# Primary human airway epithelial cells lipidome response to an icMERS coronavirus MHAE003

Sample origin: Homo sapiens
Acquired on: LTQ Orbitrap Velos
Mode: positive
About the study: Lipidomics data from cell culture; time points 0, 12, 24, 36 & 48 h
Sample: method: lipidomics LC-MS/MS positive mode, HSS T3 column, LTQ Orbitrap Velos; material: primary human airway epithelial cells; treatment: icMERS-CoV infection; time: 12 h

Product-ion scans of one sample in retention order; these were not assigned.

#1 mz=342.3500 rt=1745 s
mass/charge         relative abundance
109.149             999
165.160             441
271.859             664
309.373             594

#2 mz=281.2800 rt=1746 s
mass/charge         relative abundance
95.073              638
97.027              279
99.125              116
113.104             96
123.102             999
125.151             195
126.156             80
137.177             427
150.121             62
155.187             166
182.202             410
191.230             60
207.201             613
208.209             135
223.220             234
237.297             73
239.280             144
245.282             273

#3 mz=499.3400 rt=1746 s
mass/charge         relative abundance
111.082             50
121.101             47
138.054             47
159.819             47
163.112             178
164.923             44
206.978             68
223.172             54
230.278             46
253.821             39
266.284             101
268.300             74
271.133             69
322.255             42
357.762             40
385.229             140
441.292             999
443.235             264
499.341             416

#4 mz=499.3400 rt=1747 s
mass/charge         relative abundance
229.241             48
349.413             43
355.201             69
375.416             41
377.428             94
410.655             45
417.474             43
426.719             57
437.672             42
438.667             52
439.501             105
441.487             999
442.672             225
443.454             704
445.416             58
454.551             204
457.554             88
462.657             59
465.464             54
471.106             42
480.752             420
482.552             189

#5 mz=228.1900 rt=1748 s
mass/charge         relative abundance
111.058             260
115.151             206
120.998             104
127.055             179
128.172             62
133.031             151
135.163             120
165.145             47
176.003             332
193.982             900
212.111             999

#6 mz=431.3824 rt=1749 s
mass/charge         relative abundance
163.197             131
173.137             185
175.174             57
181.150             68
191.220             62
198.222             97
209.195             131
211.220             55
226.263             44
227.205             185
228.260             493
229.194             55
244.163             999
244.893             71
272.308             83
319.020             34
321.041             105
343.135             60
375.369             134
385.417             55
413.396             380
414.352             59

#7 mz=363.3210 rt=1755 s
mass/charge         relative abundance
99.116              30
149.043             34
181.218             20
237.284             23
247.198             116
251.254             999
251.975             113
265.293             77
279.350             35
289.346             22
307.305             102
321.337             29
327.376             28
344.711             31
345.390             351
346.370             23

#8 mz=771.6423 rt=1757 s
mass/charge         relative abundance
469.497             121
501.612             210
503.518             132
565.632             131
600.683             171
629.727             133
630.717             306
633.043             162
639.821             118
658.829             141
659.798             634
697.863             190
711.864             245
712.693             209
713.767             246
725.765             130
726.766             161
727.924             157
735.976             236
753.050             132
753.875             999
754.718             202

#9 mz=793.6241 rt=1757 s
mass/charge         relative abundance
501.542             194
606.800             242
608.889             304
611.519             213
621.903             148
638.931             139
679.814             185
681.658             384
705.724             157
706.714             189
711.144             121
717.785             137
719.653             178
733.839             571
735.783             337
749.284             185
752.457             158
757.571             131
761.869             261
766.985             138
775.775             999
776.836             239

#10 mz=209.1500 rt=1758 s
mass/charge         relative abundance
109.085             64
127.163             30
131.115             41
133.111             31
135.112             26
149.138             179
153.157             45
167.177             36
181.206             34
191.217             999

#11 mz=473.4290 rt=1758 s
mass/charge         relative abundance
153.171             29
165.146             35
231.294             28
237.256             47
244.265             42
271.243             21
277.260             24
310.382             30
315.342             44
347.261             42
357.317             32
386.689             23
410.501             28
413.490             50
417.415             999
418.347             79
429.526             21
431.438             59
445.650             34
454.673             113
456.486             182
457.320             22

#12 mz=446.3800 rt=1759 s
mass/charge         relative abundance
137.175             35
234.274             33
245.191             105
305.708             36
317.356             44
320.246             120
324.323             46
336.386             37
342.420             39
370.400             79
373.271             396
390.474             186
399.795             47
400.453             85
402.669             77
404.480             35
410.456             76
418.497             56
428.501             999
429.406             458
430.294             462
437.673             37

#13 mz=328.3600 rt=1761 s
mass/charge         relative abundance
111.132             44
232.142             29
263.310             22
267.328             238
268.137             24
280.184             59
281.789             22
311.382             999
312.120             69

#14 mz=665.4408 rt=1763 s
mass/charge         relative abundance
140.143             122
151.015             96
184.073             231
219.904             83
315.226             191
328.352             83
329.255             82
377.452             90
415.427             102
468.076             83
475.415             120
488.261             84
492.408             122
497.272             149
533.451             203
534.449             291
535.446             277
553.339             130
591.493             178
605.510             249
646.573             686
647.577             999

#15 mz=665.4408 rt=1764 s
mass/charge         relative abundance
491.598             34
492.694             37
533.625             51
534.699             63
547.603             29
552.582             62
553.589             36
569.492             32
591.694             96
604.737             80
605.713             235
607.672             115
608.645             99
609.584             277
629.677             59
630.756             52
633.758             49
646.784             999
647.716             840
648.606             93
656.516             46
657.185             35

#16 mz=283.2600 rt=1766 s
mass/charge         relative abundance
97.100              201
111.152             161
129.070             134
135.109             88
141.177             69
153.189             199
157.149             710
167.195             174
171.196             907
181.190             257
185.220             895
199.235             889
199.954             78
213.234             730
213.879             140
227.278             999
239.303             39
251.138             54
266.286             427

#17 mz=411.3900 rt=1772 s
mass/charge         relative abundance
123.116             97
138.131             193
139.081             58
140.140             128
151.124             49
156.183             345
169.181             97
217.059             121
256.324             540
257.280             74
261.312             50
287.242             72
312.366             207
322.397             135
351.410             127
355.353             248
367.394             50
375.446             81
379.469             96
392.476             375
393.464             882
396.468             999

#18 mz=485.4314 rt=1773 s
mass/charge         relative abundance
100.080             163
137.159             47
244.309             137
299.334             45
315.378             108
316.390             40
359.417             87
371.796             46
373.430             42
397.480             43
398.666             39
411.478             52
415.682             38
422.509             136
425.441             130
428.652             194
429.447             915
430.431             54
443.833             69
453.695             49
467.568             999
468.514             252

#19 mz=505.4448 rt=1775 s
mass/charge         relative abundance
281.312             231
282.001             29
393.467             999
394.107             63

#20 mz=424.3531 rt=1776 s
mass/charge         relative abundance
135.164             70
140.139             999
237.290             465
266.221             192
282.295             108
284.318             84
310.362             143
311.369             95
364.420             207
368.335             372
369.341             69
378.441             706
380.463             81

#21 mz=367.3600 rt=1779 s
mass/charge         relative abundance
109.120             774
111.126             335
137.160             533
151.148             999
153.175             300
177.154             244
179.178             275
191.248             258
253.296             219
307.371             292

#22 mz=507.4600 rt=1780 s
mass/charge         relative abundance
240.300             383
281.354             993
283.317             999
283.942             175
377.463             237
396.344             331
451.517             184

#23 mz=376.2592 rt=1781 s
mass/charge         relative abundance
110.120             39
250.269             999
251.234             32
293.357             84
302.332             38
331.353             22
357.440             61
358.421             258
359.411             46

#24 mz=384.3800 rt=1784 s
mass/charge         relative abundance
85.085              144
97.121              172
103.103             577
286.358             142
295.682             204
298.695             346
328.342             999
339.767             978

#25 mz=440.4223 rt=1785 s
mass/charge         relative abundance
125.133             36
140.172             41
156.178             47
246.179             39
312.186             36
318.385             54
328.384             56
355.349             56
356.374             40
366.450             75
368.308             36
384.365             425
398.708             34
404.496             129
423.493             999
424.295             60
425.471             52

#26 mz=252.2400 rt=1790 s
mass/charge         relative abundance
140.181             643
153.120             999
153.859             171
166.201             45
235.282             72

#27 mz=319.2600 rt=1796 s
mass/charge         relative abundance
97.121              114
111.147             28
123.156             71
135.061             334
149.152             184
151.115             201
165.185             745
175.162             532
177.211             60
179.198             89
189.211             80
191.221             88
203.223             101
217.249             154
231.187             111
233.162             41
249.269             38
259.300             61
263.328             109
277.298             39
301.350             999
302.233             53

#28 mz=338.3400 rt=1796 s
mass/charge         relative abundance
138.103             259
168.150             460
198.220             999
236.271             171
239.295             171
283.228             199

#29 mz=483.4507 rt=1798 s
mass/charge         relative abundance
239.286             40
255.239             188
267.324             46
269.323             40
339.389             50
361.311             44
381.378             45
382.688             57
383.817             36
399.461             56
409.407             85
419.410             41
420.485             95
423.449             121
424.684             42
427.299             999
427.942             112
440.459             37
448.530             65
455.505             41
465.544             969
466.537             343

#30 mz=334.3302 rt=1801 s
mass/charge         relative abundance
137.105             744
156.066             659
191.233             684
303.881             506
318.364             999

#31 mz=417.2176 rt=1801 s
mass/charge         relative abundance
305.194             41
319.330             62
359.443             28
361.265             999
362.291             20
363.275             137
375.294             105
398.449             48
399.431             149
400.326             22

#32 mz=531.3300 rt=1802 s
mass/charge         relative abundance
309.161             93
345.125             22
401.188             27
418.293             64
419.197             42
441.255             77
443.233             22
446.360             54
475.260             999
531.322             229

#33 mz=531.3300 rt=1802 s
mass/charge         relative abundance
377.424             22
401.270             21
418.438             49
419.423             28
441.420             44
446.520             122
457.506             26
475.378             999
476.056             47
512.615             24
513.581             64

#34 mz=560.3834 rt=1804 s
mass/charge         relative abundance
394.794             49
446.760             50
447.688             127
473.438             672
485.516             65
486.678             89
497.519             110
500.722             89
501.685             76
502.576             105
503.709             142
504.670             288
514.729             72
515.607             150
516.694             87
524.736             124
527.723             74
528.680             93
541.644             527
542.645             999
543.568             419
545.880             56

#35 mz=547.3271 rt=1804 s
mass/charge         relative abundance
292.295             79
415.470             38
419.443             30
429.669             35
435.489             40
473.401             123
474.489             68
485.703             31
486.531             34
487.547             262
488.654             56
490.564             195
491.522             194
502.677             89
503.525             64
511.557             97
512.382             31
515.752             77
528.593             303
529.572             999
530.609             233
538.442             44

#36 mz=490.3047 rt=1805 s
mass/charge         relative abundance
378.442             51
416.396             78
427.451             138
431.660             32
434.409             147
471.753             134
472.502             999
473.499             133

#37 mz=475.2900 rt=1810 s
mass/charge         relative abundance
417.403             145
418.427             951
419.388             999
420.036             66
458.508             47

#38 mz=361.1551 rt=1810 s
mass/charge         relative abundance
97.088              21
101.104             43
115.121             52
119.130             94
137.119             215
263.172             121
305.211             999
306.298             43
307.197             113
312.694             21
319.207             102
325.288             28

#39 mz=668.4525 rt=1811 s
mass/charge         relative abundance
195.191             103
196.235             999
196.920             111
608.769             20
610.636             71
649.711             38
650.731             95

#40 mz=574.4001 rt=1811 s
mass/charge         relative abundance
445.419             113
453.319             137
461.535             264
462.562             497
473.396             510
474.378             543
475.440             441
514.520             254
515.476             335
516.517             313
517.653             354
518.787             734
527.468             166
528.680             161
529.523             222
530.650             123
538.752             130
539.581             123
542.583             119
555.653             765
556.593             999
557.583             321

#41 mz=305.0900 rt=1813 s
mass/charge         relative abundance
121.144             25
135.094             30
163.171             55
177.196             55
205.148             22
219.122             22
221.251             117
231.240             51
251.198             630
252.004             34
263.196             999
263.965             36
277.319             57

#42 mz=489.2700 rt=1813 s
mass/charge         relative abundance
95.086              26
109.101             51
111.117             20
123.081             23
123.117             36
137.134             20
140.144             37
277.211             24
283.110             88
303.079             32
359.141             263
377.152             56
377.266             104
415.203             999
431.389             23
433.213             238
471.266             385

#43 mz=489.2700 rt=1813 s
mass/charge         relative abundance
377.433             63
415.465             63
433.304             168
470.719             54
471.481             999
472.660             29

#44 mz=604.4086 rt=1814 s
mass/charge         relative abundance
95.086              51
99.045              24
109.101             31
111.045             24
132.139             39
133.086             43
140.143             31
155.070             29
227.200             999
228.204             331
449.399             28
491.393             72
492.404             46

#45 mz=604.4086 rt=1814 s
mass/charge         relative abundance
227.279             999
228.254             267
379.433             83
380.465             25
407.485             37
492.516             356
517.671             57
518.788             53
519.650             43
528.689             34
544.611             32
546.661             75
548.306             84
558.637             42
559.562             80
569.388             28
572.724             36
574.574             31
585.684             139
586.683             307
587.592             117
595.385             37

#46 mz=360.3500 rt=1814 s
mass/charge         relative abundance
97.101              27
115.075             114
191.106             110
192.110             86
251.046             63
263.046             309
304.081             70
305.094             999
307.109             97
319.109             80
342.279             53
351.301             28
357.778             22

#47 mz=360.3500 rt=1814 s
mass/charge         relative abundance
97.118              23
115.135             191
191.229             55
192.173             42
263.122             88
303.338             30
304.357             56
305.253             999
307.165             141
319.335             121
343.391             79

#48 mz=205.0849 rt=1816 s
mass/charge         relative abundance
116.018             46
123.033             119
137.955             45
148.001             81
154.945             28
158.091             90
163.131             999
178.979             80
188.060             107

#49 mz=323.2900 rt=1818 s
mass/charge         relative abundance
81.092              167
85.109              386
125.129             424
165.215             921
203.201             226
254.280             165
266.330             265
278.198             310
279.295             169
306.180             999

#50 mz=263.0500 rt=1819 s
mass/charge         relative abundance
123.011             86
132.123             999
132.874             25
137.118             46
147.143             26
165.891             28
175.196             43
179.187             35
189.193             31
207.265             39
244.295             21
245.252             483

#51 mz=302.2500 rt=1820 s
mass/charge         relative abundance
107.021             152
147.184             96
156.160             193
161.877             100
165.034             103
169.950             120
171.998             168
186.089             210
189.863             132
190.932             148
203.759             239
213.239             139
240.261             112
243.175             97
256.265             233
275.257             544
276.077             139
285.358             999
293.920             233

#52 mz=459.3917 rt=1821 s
mass/charge         relative abundance
137.159             39
195.183             29
231.258             25
273.229             91
291.276             334
329.287             43
332.329             97
333.344             177
347.397             33
361.421             33
375.448             23
386.425             79
398.488             27
400.492             48
401.487             42
403.385             599
404.292             30
424.401             23
429.410             26
440.792             66
441.492             999
442.485             257

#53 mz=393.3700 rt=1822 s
mass/charge         relative abundance
109.100             211
123.154             101
127.128             27
137.166             113
149.176             45
151.179             295
167.196             33
177.216             32
179.214             44
191.213             124
205.261             43
207.202             27
269.225             46
271.217             30
295.363             39
309.324             54
323.339             59
337.388             352
365.373             33
374.684             67
376.418             999
377.298             38

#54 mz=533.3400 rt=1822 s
mass/charge         relative abundance
251.244             51
421.491             91
431.528             37
432.844             36
433.675             36
448.503             44
459.521             39
473.465             180
474.474             454
475.547             166
476.485             116
477.445             222
487.657             149
488.539             111
489.539             67
491.499             49
497.562             140
501.551             163
505.668             37
514.615             224
515.575             999
525.142             60

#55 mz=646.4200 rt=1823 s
mass/charge         relative abundance
98.096              106
108.981             38
117.912             36
148.012             29
156.138             999
174.089             43
174.149             865
184.073             39
195.057             32
228.918             30
337.734             35
342.277             69
346.059             37
352.100             34
442.658             32
462.324             34
495.267             48
534.392             45
639.863             36

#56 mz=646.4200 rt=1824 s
mass/charge         relative abundance
156.159             250
174.178             544
174.963             29
473.520             35
486.392             42
491.591             40
506.595             30
533.618             155
534.667             166
541.770             27
561.652             38
583.487             58
586.137             52
587.686             29
588.702             78
589.991             60
590.620             89
602.721             34
610.565             29
618.629             41
628.591             999
629.726             179

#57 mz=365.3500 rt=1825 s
mass/charge         relative abundance
97.127              49
137.091             50
151.123             64
153.149             24
155.164             21
179.223             31
191.174             21
269.305             28
309.364             91
334.202             999
346.685             35

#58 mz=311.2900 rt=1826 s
mass/charge         relative abundance
123.118             999
135.140             486
140.956             327
151.178             932
177.206             754
183.103             649
193.198             390
237.283             571
251.293             878

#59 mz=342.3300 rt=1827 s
mass/charge         relative abundance
282.316             622
298.311             98
300.326             44
324.326             999

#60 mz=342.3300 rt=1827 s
mass/charge         relative abundance
258.304             55
272.256             26
299.744             35
325.091             999

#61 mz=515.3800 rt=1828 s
mass/charge         relative abundance
299.355             38
399.459             51
403.458             35
415.491             38
427.508             47
429.763             32
441.534             40
452.477             63
455.451             109
456.835             48
457.503             95
458.793             60
459.489             319
469.554             64
470.540             38
473.521             64
479.532             53
483.673             36
487.523             44
496.553             203
497.548             999
498.458             209

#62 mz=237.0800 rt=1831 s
mass/charge         relative abundance
116.968             529
134.979             79
152.989             22
195.036             999
237.083             132

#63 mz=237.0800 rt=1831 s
mass/charge         relative abundance
140.185             46
177.172             36
195.061             999
219.231             111
220.282             20
